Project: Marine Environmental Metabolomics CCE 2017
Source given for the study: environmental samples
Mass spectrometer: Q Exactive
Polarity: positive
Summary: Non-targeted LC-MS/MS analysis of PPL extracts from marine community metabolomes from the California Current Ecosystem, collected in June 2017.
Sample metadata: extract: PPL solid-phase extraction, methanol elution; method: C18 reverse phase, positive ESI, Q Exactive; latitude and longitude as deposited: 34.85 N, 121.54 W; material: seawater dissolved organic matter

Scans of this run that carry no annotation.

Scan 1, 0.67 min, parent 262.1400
    m/z 188.1074 (I=19)
    m/z 198.1284 (I=31)
    m/z 200.1438 (I=21)
    m/z 202.1223 (I=43)
    m/z 216.1022 (I=45)
    m/z 216.1391 (I=43)
    m/z 218.1159 (I=27)
    m/z 244.0970 (I=32)
    m/z 244.1321 (I=100)

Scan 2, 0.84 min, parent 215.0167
    m/z 85.0287 (I=1)
    m/z 95.0855 (I=1)
    m/z 97.0755 (I=1)
    m/z 126.0559 (I=1)
    m/z 127.9719 (I=2)
    m/z 138.9735 (I=1)
    m/z 169.0112 (I=2)
    m/z 169.0633 (I=2)
    m/z 169.0993 (I=1)
    m/z 171.0191 (I=3)
    m/z 183.0270 (I=2)
    m/z 193.0751 (I=1)
    m/z 215.0166 (I=100)

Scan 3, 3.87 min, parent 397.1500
    m/z 173.0958 (I=35)
    m/z 175.0752 (I=34)
    m/z 185.0962 (I=34)
    m/z 189.0919 (I=36)
    m/z 213.0906 (I=36)
    m/z 215.1064 (I=36)
    m/z 227.1069 (I=47)
    m/z 231.1021 (I=39)
    m/z 241.1231 (I=46)
    m/z 245.1174 (I=37)
    m/z 269.1174 (I=48)
    m/z 271.1324 (I=44)
    m/z 273.1120 (I=53)
    m/z 287.1277 (I=76)
    m/z 297.1118 (I=53)
    m/z 315.1221 (I=90)
    m/z 333.0965 (I=47)
    m/z 333.1342 (I=94)
    m/z 343.1187 (I=47)
    m/z 361.1299 (I=100)
    m/z 379.1415 (I=83)
    m/z 397.1520 (I=73)

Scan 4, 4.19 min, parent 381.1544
    m/z 185.0963 (I=36)
    m/z 187.1118 (I=34)
    m/z 201.0907 (I=37)
    m/z 215.1073 (I=37)
    m/z 229.1227 (I=42)
    m/z 253.1227 (I=39)
    m/z 257.1172 (I=43)
    m/z 271.0969 (I=34)
    m/z 271.1327 (I=57)
    m/z 289.1069 (I=36)
    m/z 289.1438 (I=40)
    m/z 299.1277 (I=85)
    m/z 303.1228 (I=35)
    m/z 317.1023 (I=44)
    m/z 317.1392 (I=100)
    m/z 327.1228 (I=39)
    m/z 335.1158 (I=48)
    m/z 335.1454 (I=48)
    m/z 345.1346 (I=84)
    m/z 363.1079 (I=56)
    m/z 363.1473 (I=97)
    m/z 381.1577 (I=87)

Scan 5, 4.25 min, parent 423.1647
    m/z 157.1014 (I=33)
    m/z 159.0805 (I=33)
    m/z 211.1130 (I=43)
    m/z 241.1225 (I=35)
    m/z 267.1376 (I=44)
    m/z 269.1167 (I=38)
    m/z 271.1324 (I=48)
    m/z 285.1120 (I=34)
    m/z 295.1331 (I=49)
    m/z 299.1281 (I=46)
    m/z 313.1430 (I=65)
    m/z 317.1395 (I=33)
    m/z 331.1180 (I=35)
    m/z 341.1387 (I=100)
    m/z 359.1079 (I=52)
    m/z 359.1511 (I=74)
    m/z 369.1340 (I=37)
    m/z 377.1248 (I=36)
    m/z 377.1678 (I=40)
    m/z 387.1449 (I=71)
    m/z 405.1186 (I=46)
    m/z 405.1640 (I=71)

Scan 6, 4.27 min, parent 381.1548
    m/z 185.0965 (I=36)
    m/z 199.1120 (I=46)
    m/z 201.0916 (I=44)
    m/z 211.1116 (I=42)
    m/z 215.1066 (I=43)
    m/z 229.1230 (I=58)
    m/z 243.1388 (I=41)
    m/z 245.1174 (I=38)
    m/z 253.1229 (I=47)
    m/z 257.1171 (I=44)
    m/z 271.1330 (I=62)
    m/z 289.1071 (I=46)
    m/z 289.1431 (I=40)
    m/z 299.1275 (I=81)
    m/z 317.1021 (I=49)
    m/z 317.1392 (I=100)
    m/z 327.1223 (I=38)
    m/z 335.1504 (I=46)
    m/z 345.1345 (I=98)
    m/z 363.1075 (I=52)
    m/z 363.1476 (I=87)
    m/z 381.1581 (I=97)

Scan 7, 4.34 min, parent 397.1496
    m/z 171.1168 (I=34)
    m/z 199.1121 (I=40)
    m/z 201.0912 (I=33)
    m/z 227.1071 (I=52)
    m/z 229.1232 (I=39)
    m/z 241.1228 (I=44)
    m/z 243.1378 (I=32)
    m/z 245.1158 (I=32)
    m/z 269.1176 (I=58)
    m/z 271.1333 (I=45)
    m/z 273.1116 (I=46)
    m/z 287.1278 (I=82)
    m/z 297.1116 (I=38)
    m/z 305.1388 (I=36)
    m/z 315.1227 (I=87)
    m/z 333.1339 (I=100)
    m/z 343.1184 (I=42)
    m/z 351.1444 (I=53)
    m/z 361.1289 (I=82)
    m/z 361.1678 (I=37)
    m/z 379.1383 (I=98)
    m/z 397.1468 (I=51)

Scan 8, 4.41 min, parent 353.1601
    m/z 145.1011 (I=40)
    m/z 157.1012 (I=40)
    m/z 159.1170 (I=41)
    m/z 161.0963 (I=41)
    m/z 173.0964 (I=52)
    m/z 187.1121 (I=47)
    m/z 215.1067 (I=68)
    m/z 217.1228 (I=43)
    m/z 229.1221 (I=51)
    m/z 243.1020 (I=53)
    m/z 243.1379 (I=58)
    m/z 245.1172 (I=47)
    m/z 261.1110 (I=47)
    m/z 271.0967 (I=39)
    m/z 271.1327 (I=69)
    m/z 289.1073 (I=83)
    m/z 289.1436 (I=100)
    m/z 307.1181 (I=72)
    m/z 317.1024 (I=43)
    m/z 317.1389 (I=86)
    m/z 335.1123 (I=90)
    m/z 335.1523 (I=92)

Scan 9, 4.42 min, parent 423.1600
    m/z 211.1119 (I=35)
    m/z 215.1073 (I=33)
    m/z 227.1075 (I=40)
    m/z 229.1218 (I=34)
    m/z 241.1227 (I=33)
    m/z 255.1375 (I=32)
    m/z 267.1388 (I=36)
    m/z 271.1330 (I=35)
    m/z 285.1122 (I=36)
    m/z 295.1328 (I=43)
    m/z 299.1278 (I=43)
    m/z 313.1426 (I=58)
    m/z 317.1388 (I=33)
    m/z 331.1178 (I=32)
    m/z 341.1391 (I=85)
    m/z 359.1100 (I=37)
    m/z 359.1508 (I=91)
    m/z 369.1316 (I=49)
    m/z 377.1637 (I=46)
    m/z 387.1455 (I=63)
    m/z 405.1167 (I=40)
    m/z 405.1595 (I=100)

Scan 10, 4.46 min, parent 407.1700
    m/z 211.1118 (I=27)
    m/z 215.1073 (I=23)
    m/z 241.1230 (I=29)
    m/z 255.1386 (I=24)
    m/z 269.1172 (I=28)
    m/z 283.1324 (I=30)
    m/z 297.1121 (I=31)
    m/z 297.1483 (I=23)
    m/z 299.1281 (I=25)
    m/z 301.1444 (I=25)
    m/z 315.1229 (I=26)
    m/z 315.1591 (I=24)
    m/z 325.1072 (I=24)
    m/z 325.1437 (I=45)
    m/z 343.1203 (I=40)
    m/z 343.1552 (I=46)
    m/z 361.1272 (I=29)
    m/z 361.1669 (I=24)
    m/z 371.1504 (I=51)
    m/z 389.1165 (I=45)
    m/z 389.1680 (I=50)
    m/z 407.1753 (I=100)

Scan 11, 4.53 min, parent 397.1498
    m/z 173.0965 (I=40)
    m/z 199.1118 (I=36)
    m/z 201.0914 (I=36)
    m/z 203.1070 (I=40)
    m/z 217.1232 (I=36)
    m/z 227.1070 (I=42)
    m/z 241.1228 (I=41)
    m/z 269.1176 (I=63)
    m/z 271.1334 (I=42)
    m/z 273.1120 (I=61)
    m/z 287.1280 (I=91)
    m/z 297.1483 (I=35)
    m/z 305.1381 (I=37)
    m/z 315.1227 (I=86)
    m/z 315.1581 (I=36)
    m/z 333.1331 (I=100)
    m/z 343.1196 (I=39)
    m/z 351.1432 (I=54)
    m/z 361.1289 (I=77)
    m/z 361.1666 (I=47)
    m/z 379.1369 (I=86)
    m/z 397.1459 (I=75)

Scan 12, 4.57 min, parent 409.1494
    m/z 143.0859 (I=21)
    m/z 199.1114 (I=20)
    m/z 215.1065 (I=24)
    m/z 227.1075 (I=22)
    m/z 239.1078 (I=21)
    m/z 253.1222 (I=22)
    m/z 257.1174 (I=24)
    m/z 271.1330 (I=27)
    m/z 281.1168 (I=23)
    m/z 285.1122 (I=27)
    m/z 299.1276 (I=51)
    m/z 317.1386 (I=32)
    m/z 327.1228 (I=45)
    m/z 327.1601 (I=22)
    m/z 345.1340 (I=59)
    m/z 355.1155 (I=21)
    m/z 355.1575 (I=22)
    m/z 363.1454 (I=41)
    m/z 373.1264 (I=45)
    m/z 373.1641 (I=23)
    m/z 391.1369 (I=56)
    m/z 409.1467 (I=100)

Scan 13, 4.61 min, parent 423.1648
    m/z 147.0804 (I=28)
    m/z 211.1117 (I=29)
    m/z 215.1064 (I=30)
    m/z 241.1225 (I=28)
    m/z 253.1219 (I=34)
    m/z 269.1176 (I=29)
    m/z 271.1331 (I=29)
    m/z 281.1176 (I=33)
    m/z 285.1122 (I=30)
    m/z 295.1324 (I=42)
    m/z 299.1279 (I=32)
    m/z 313.1433 (I=57)
    m/z 327.1220 (I=27)
    m/z 331.1180 (I=29)
    m/z 331.1492 (I=31)
    m/z 341.1387 (I=61)
    m/z 359.1498 (I=61)
    m/z 369.1339 (I=38)
    m/z 377.1629 (I=33)
    m/z 387.1433 (I=63)
    m/z 405.1571 (I=79)
    m/z 423.1693 (I=100)

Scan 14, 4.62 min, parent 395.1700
    m/z 215.1069 (I=43)
    m/z 241.1225 (I=46)
    m/z 243.1010 (I=39)
    m/z 243.1375 (I=44)
    m/z 257.1175 (I=39)
    m/z 267.1374 (I=45)
    m/z 271.1327 (I=52)
    m/z 285.1122 (I=54)
    m/z 285.1480 (I=69)
    m/z 295.1324 (I=45)
    m/z 303.1224 (I=47)
    m/z 313.1064 (I=47)
    m/z 313.1432 (I=100)
    m/z 331.1172 (I=70)
    m/z 331.1545 (I=85)
    m/z 341.1390 (I=43)
    m/z 349.1271 (I=46)
    m/z 359.1125 (I=50)
    m/z 359.1502 (I=82)
    m/z 377.1234 (I=72)
    m/z 377.1616 (I=96)
    m/z 395.1733 (I=91)

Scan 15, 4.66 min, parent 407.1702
    m/z 183.1172 (I=24)
    m/z 199.1116 (I=25)
    m/z 213.0917 (I=25)
    m/z 227.1070 (I=25)
    m/z 241.1227 (I=35)
    m/z 255.1386 (I=27)
    m/z 269.1174 (I=28)
    m/z 283.1317 (I=28)
    m/z 297.1119 (I=28)
    m/z 297.1485 (I=28)
    m/z 315.1213 (I=29)
    m/z 315.1588 (I=38)
    m/z 325.1437 (I=46)
    m/z 329.1394 (I=25)
    m/z 343.1183 (I=38)
    m/z 343.1553 (I=56)
    m/z 361.1287 (I=47)
    m/z 361.1670 (I=29)
    m/z 371.1498 (I=47)
    m/z 389.1140 (I=45)
    m/z 389.1639 (I=65)
    m/z 407.1738 (I=100)

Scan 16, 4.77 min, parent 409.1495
    m/z 157.1017 (I=39)
    m/z 215.1079 (I=39)
    m/z 229.1227 (I=47)
    m/z 241.1228 (I=42)
    m/z 253.1222 (I=46)
    m/z 255.1379 (I=39)
    m/z 257.1169 (I=42)
    m/z 271.1332 (I=47)
    m/z 281.1172 (I=41)
    m/z 299.1279 (I=67)
    m/z 303.1227 (I=41)
    m/z 317.1389 (I=57)
    m/z 327.1223 (I=79)
    m/z 327.1597 (I=63)
    m/z 345.1339 (I=100)
    m/z 345.1714 (I=46)
    m/z 355.1554 (I=37)
    m/z 363.1453 (I=71)
    m/z 373.1281 (I=77)
    m/z 373.1678 (I=38)
    m/z 391.1347 (I=93)
    m/z 391.1792 (I=49)

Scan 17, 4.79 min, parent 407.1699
    m/z 157.1017 (I=24)
    m/z 171.1166 (I=23)
    m/z 173.0963 (I=21)
    m/z 255.1367 (I=25)
    m/z 269.1176 (I=31)
    m/z 269.1535 (I=21)
    m/z 283.1325 (I=28)
    m/z 297.1121 (I=32)
    m/z 297.1484 (I=38)
    m/z 315.1223 (I=29)
    m/z 315.1597 (I=22)
    m/z 325.1431 (I=48)
    m/z 329.1371 (I=30)
    m/z 343.1221 (I=33)
    m/z 343.1549 (I=50)
    m/z 353.1396 (I=30)
    m/z 361.1267 (I=33)
    m/z 361.1661 (I=32)
    m/z 371.1506 (I=38)
    m/z 389.1151 (I=37)
    m/z 389.1628 (I=56)
    m/z 407.1732 (I=100)

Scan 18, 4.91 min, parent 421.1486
    m/z 157.1014 (I=17)
    m/z 173.0964 (I=21)
    m/z 223.1122 (I=16)
    m/z 241.1215 (I=16)
    m/z 267.1381 (I=17)
    m/z 269.1161 (I=19)
    m/z 297.1480 (I=23)
    m/z 311.1270 (I=27)
    m/z 311.1639 (I=21)
    m/z 315.1588 (I=16)
    m/z 329.1393 (I=22)
    m/z 339.1241 (I=16)
    m/z 339.1615 (I=25)
    m/z 357.1314 (I=29)
    m/z 357.1712 (I=34)
    m/z 367.1546 (I=18)
    m/z 375.1408 (I=30)
    m/z 385.1278 (I=19)
    m/z 385.1702 (I=35)
    m/z 403.1396 (I=36)
    m/z 403.1862 (I=39)
    m/z 421.1425 (I=100)

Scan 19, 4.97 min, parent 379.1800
    m/z 187.1126 (I=34)
    m/z 199.1124 (I=36)
    m/z 227.1071 (I=45)
    m/z 229.1225 (I=35)
    m/z 241.1225 (I=54)
    m/z 255.1386 (I=37)
    m/z 269.1181 (I=48)
    m/z 269.1531 (I=51)
    m/z 273.1134 (I=40)
    m/z 287.1276 (I=60)
    m/z 297.1121 (I=39)
    m/z 297.1488 (I=60)
    m/z 315.1225 (I=69)
    m/z 315.1587 (I=79)
    m/z 325.1437 (I=35)
    m/z 333.1335 (I=70)
    m/z 333.1708 (I=35)
    m/z 343.1180 (I=41)
    m/z 343.1552 (I=69)
    m/z 361.1290 (I=72)
    m/z 361.1668 (I=78)
    m/z 379.1767 (I=100)

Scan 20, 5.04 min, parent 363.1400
    m/z 157.1013 (I=16)
    m/z 173.0961 (I=15)
    m/z 199.1123 (I=16)
    m/z 211.1119 (I=15)
    m/z 213.1274 (I=17)
    m/z 225.1273 (I=19)
    m/z 243.1389 (I=16)
    m/z 253.1225 (I=22)
    m/z 255.1385 (I=19)
    m/z 257.1173 (I=21)
    m/z 271.0975 (I=26)
    m/z 271.1328 (I=25)
    m/z 281.1495 (I=16)
    m/z 299.1275 (I=41)
    m/z 299.1638 (I=28)
    m/z 317.1389 (I=39)
    m/z 317.1754 (I=16)
    m/z 327.1225 (I=22)
    m/z 327.1597 (I=26)
    m/z 345.1343 (I=36)
    m/z 345.1718 (I=35)
    m/z 363.1434 (I=100)

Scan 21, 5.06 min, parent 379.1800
    m/z 145.1012 (I=30)
    m/z 171.1172 (I=30)
    m/z 183.1169 (I=31)
    m/z 227.1071 (I=41)
    m/z 241.1222 (I=35)
    m/z 255.1377 (I=40)
    m/z 269.1184 (I=51)
    m/z 269.1502 (I=38)
    m/z 287.1278 (I=58)
    m/z 297.1125 (I=41)
    m/z 297.1482 (I=50)
    m/z 301.1433 (I=31)
    m/z 315.1222 (I=74)
    m/z 315.1588 (I=83)
    m/z 325.1434 (I=32)
    m/z 333.1331 (I=70)
    m/z 333.1706 (I=46)
    m/z 343.1174 (I=48)
    m/z 343.1549 (I=64)
    m/z 361.1281 (I=80)
    m/z 361.1663 (I=86)
    m/z 379.1772 (I=100)

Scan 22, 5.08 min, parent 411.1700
    m/z 171.1171 (I=42)
    m/z 199.1118 (I=36)
    m/z 227.1072 (I=36)
    m/z 239.1423 (I=37)
    m/z 241.1229 (I=54)
    m/z 245.1179 (I=42)
    m/z 255.1389 (I=46)
    m/z 259.1317 (I=41)
    m/z 283.1327 (I=63)
    m/z 287.1278 (I=58)
    m/z 301.1433 (I=77)
    m/z 311.1275 (I=45)
    m/z 315.1225 (I=41)
    m/z 329.1382 (I=100)
    m/z 329.1752 (I=35)
    m/z 333.1343 (I=50)
    m/z 347.1497 (I=95)
    m/z 357.1357 (I=36)
    m/z 365.1599 (I=39)
    m/z 375.1445 (I=90)
    m/z 393.1553 (I=77)
    m/z 411.1692 (I=61)

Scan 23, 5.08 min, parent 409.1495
    m/z 171.1177 (I=34)
    m/z 229.1224 (I=48)
    m/z 241.1225 (I=34)
    m/z 257.1166 (I=39)
    m/z 271.1325 (I=35)
    m/z 281.1537 (I=35)
    m/z 285.1151 (I=36)
    m/z 285.1485 (I=34)
    m/z 299.1272 (I=51)
    m/z 299.1632 (I=38)
    m/z 303.1223 (I=36)
    m/z 317.1384 (I=37)
    m/z 327.1226 (I=67)
    m/z 327.1596 (I=68)
    m/z 345.1339 (I=100)
    m/z 345.1712 (I=53)
    m/z 355.1551 (I=40)
    m/z 363.1408 (I=44)
    m/z 373.1232 (I=51)
    m/z 373.1684 (I=53)
    m/z 391.1344 (I=98)
    m/z 391.1858 (I=58)

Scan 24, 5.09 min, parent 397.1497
    m/z 157.1017 (I=38)
    m/z 173.0963 (I=45)
    m/z 199.1118 (I=44)
    m/z 227.1076 (I=42)
    m/z 241.1218 (I=46)
    m/z 259.1322 (I=38)
    m/z 269.1174 (I=39)
    m/z 271.1333 (I=42)
    m/z 273.1128 (I=46)
    m/z 287.1274 (I=72)
    m/z 297.1486 (I=40)
    m/z 305.1390 (I=43)
    m/z 315.1224 (I=77)
    m/z 315.1587 (I=83)
    m/z 333.1332 (I=100)
    m/z 333.1698 (I=51)
    m/z 343.1548 (I=41)
    m/z 351.1416 (I=48)
    m/z 361.1261 (I=70)
    m/z 361.1672 (I=51)
    m/z 379.1338 (I=88)
    m/z 379.1834 (I=55)

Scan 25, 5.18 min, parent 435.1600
    m/z 107.0857 (I=13)
    m/z 119.0857 (I=15)
    m/z 173.0960 (I=14)
    m/z 223.1125 (I=15)
    m/z 225.1280 (I=13)
    m/z 237.1274 (I=13)
    m/z 241.1227 (I=13)
    m/z 255.1378 (I=16)
    m/z 281.1523 (I=13)
    m/z 283.1323 (I=15)
    m/z 325.1436 (I=20)
    m/z 329.1372 (I=13)
    m/z 343.1554 (I=16)
    m/z 353.1328 (I=19)
    m/z 353.1740 (I=14)
    m/z 371.1472 (I=31)
    m/z 371.1872 (I=16)
    m/z 389.1609 (I=22)
    m/z 399.1382 (I=24)
    m/z 399.1855 (I=13)
    m/z 417.1519 (I=31)
    m/z 435.1653 (I=100)

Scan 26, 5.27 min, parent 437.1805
    m/z 123.0806 (I=35)
    m/z 151.0757 (I=34)
    m/z 157.1012 (I=33)
    m/z 171.1172 (I=36)
    m/z 201.0913 (I=35)
    m/z 227.1076 (I=40)
    m/z 267.1375 (I=40)
    m/z 271.1325 (I=33)
    m/z 285.1480 (I=35)
    m/z 299.1277 (I=38)
    m/z 309.1469 (I=37)
    m/z 313.1429 (I=49)
    m/z 327.1598 (I=49)
    m/z 331.1543 (I=35)
    m/z 337.1440 (I=50)
    m/z 355.1547 (I=71)
    m/z 373.1271 (I=43)
    m/z 373.1667 (I=84)
    m/z 383.1483 (I=47)
    m/z 391.1768 (I=41)
    m/z 401.1599 (I=83)
    m/z 419.1714 (I=100)

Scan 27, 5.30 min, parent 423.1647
    m/z 107.0857 (I=21)
    m/z 157.1013 (I=23)
    m/z 159.0805 (I=21)
    m/z 215.1070 (I=23)
    m/z 253.1226 (I=21)
    m/z 267.1381 (I=23)
    m/z 269.1530 (I=20)
    m/z 295.1323 (I=26)
    m/z 299.1273 (I=34)
    m/z 313.1428 (I=40)
    m/z 341.1388 (I=50)
    m/z 341.1759 (I=23)
    m/z 345.1336 (I=23)
    m/z 359.1484 (I=59)
    m/z 359.1863 (I=22)
    m/z 369.1689 (I=24)
    m/z 377.1603 (I=37)
    m/z 387.1398 (I=47)
    m/z 387.1889 (I=26)
    m/z 405.1498 (I=44)
    m/z 405.1958 (I=26)
    m/z 423.1615 (I=100)

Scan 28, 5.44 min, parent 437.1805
    m/z 107.0857 (I=39)
    m/z 119.0857 (I=35)
    m/z 147.0807 (I=37)
    m/z 159.0805 (I=32)
    m/z 171.1172 (I=33)
    m/z 199.1120 (I=39)
    m/z 211.1121 (I=37)
    m/z 225.1273 (I=35)
    m/z 231.1015 (I=32)
    m/z 241.1224 (I=33)
    m/z 267.1382 (I=40)
    m/z 309.1488 (I=37)
    m/z 313.1435 (I=36)
    m/z 327.1595 (I=74)
    m/z 337.1442 (I=42)
    m/z 345.1708 (I=33)
    m/z 355.1540 (I=68)
    m/z 373.1671 (I=85)
    m/z 383.1495 (I=36)
    m/z 391.1770 (I=39)
    m/z 401.1584 (I=76)
    m/z 419.1708 (I=100)

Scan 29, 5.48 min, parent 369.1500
    m/z 119.0856 (I=34)
    m/z 135.0805 (I=33)
    m/z 159.1171 (I=36)
    m/z 171.1171 (I=35)
    m/z 173.1329 (I=35)
    m/z 187.1119 (I=33)
    m/z 215.1440 (I=35)
    m/z 217.1222 (I=54)
    m/z 231.1380 (I=40)
    m/z 241.1232 (I=49)
    m/z 243.1382 (I=34)
    m/z 245.1169 (I=45)
    m/z 259.1328 (I=65)
    m/z 277.1418 (I=46)
    m/z 287.1279 (I=100)
    m/z 291.1230 (I=35)
    m/z 305.1381 (I=97)
    m/z 315.1221 (I=42)
    m/z 323.1483 (I=58)
    m/z 333.1334 (I=97)
    m/z 333.1711 (I=43)
    m/z 351.1445 (I=95)

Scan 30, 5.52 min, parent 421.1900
    m/z 133.1012 (I=18)
    m/z 145.1015 (I=18)
    m/z 157.1012 (I=18)
    m/z 171.1171 (I=18)
    m/z 241.1222 (I=24)
    m/z 251.1430 (I=18)
    m/z 255.1373 (I=18)
    m/z 269.1530 (I=20)
    m/z 285.1478 (I=18)
    m/z 293.1538 (I=18)
    m/z 297.1476 (I=27)
    m/z 311.1637 (I=26)
    m/z 339.1595 (I=41)
    m/z 357.1324 (I=21)
    m/z 357.1699 (I=52)
    m/z 367.1548 (I=18)
    m/z 375.1391 (I=25)
    m/z 375.1844 (I=28)
    m/z 385.1672 (I=30)
    m/z 403.1355 (I=19)
    m/z 403.1776 (I=49)
    m/z 421.1882 (I=100)

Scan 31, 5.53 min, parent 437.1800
    m/z 83.0494 (I=25)
    m/z 107.0856 (I=28)
    m/z 123.0805 (I=25)
    m/z 165.0912 (I=27)
    m/z 171.1167 (I=26)
    m/z 173.0965 (I=28)
    m/z 255.1386 (I=25)
    m/z 267.1376 (I=27)
    m/z 271.1331 (I=26)
    m/z 281.1538 (I=26)
    m/z 285.1473 (I=29)
    m/z 309.1483 (I=33)
    m/z 313.1427 (I=38)
    m/z 327.1219 (I=27)
    m/z 327.1601 (I=42)
    m/z 337.1441 (I=32)
    m/z 355.1539 (I=54)
    m/z 373.1642 (I=61)
    m/z 377.1578 (I=25)
    m/z 401.1575 (I=64)
    m/z 419.1725 (I=81)
    m/z 437.1859 (I=100)

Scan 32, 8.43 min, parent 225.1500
    m/z 83.0856 (I=14)
    m/z 100.1120 (I=100)
    m/z 143.1179 (I=20)
    m/z 225.1491 (I=66)

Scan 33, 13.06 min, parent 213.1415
    m/z 113.0166 (I=1)
    m/z 129.0478 (I=21)
    m/z 131.0271 (I=5)
    m/z 145.0428 (I=35)
    m/z 147.0221 (I=3)
    m/z 179.0999 (I=7)
    m/z 195.1311 (I=20)
    m/z 197.1105 (I=10)
    m/z 213.1418 (I=100)

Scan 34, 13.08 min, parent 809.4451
    m/z 90.9766 (I=36)
    m/z 96.8665 (I=3)
    m/z 114.9797 (I=3)
    m/z 158.9643 (I=30)
    m/z 198.0602 (I=3)
    m/z 226.9520 (I=37)
    m/z 264.7985 (I=3)
    m/z 270.9852 (I=11)
    m/z 329.0271 (I=18)
    m/z 362.9269 (I=5)
    m/z 546.6940 (I=4)
    m/z 555.2209 (I=29)
    m/z 581.2361 (I=18)
    m/z 583.4324 (I=17)
    m/z 809.4464 (I=100)

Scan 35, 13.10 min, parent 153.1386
    m/z 79.9966 (I=2)
    m/z 88.0043 (I=4)
    m/z 89.0020 (I=33)
    m/z 97.0096 (I=1)
    m/z 98.0073 (I=18)
    m/z 100.0144 (I=4)
    m/z 101.0112 (I=8)
    m/z 110.0170 (I=1)
    m/z 111.9684 (I=6)
    m/z 112.0180 (I=7)
    m/z 115.9641 (I=1)
    m/z 117.9595 (I=11)
    m/z 118.9676 (I=2)
    m/z 129.9790 (I=3)
    m/z 135.9702 (I=6)
    m/z 140.9756 (I=3)
    m/z 153.1387 (I=100)

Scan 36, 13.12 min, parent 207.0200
    m/z 115.9641 (I=100)
    m/z 116.9719 (I=7)
    m/z 133.9746 (I=40)
    m/z 156.9908 (I=7)
    m/z 165.9910 (I=8)
    m/z 184.0017 (I=13)
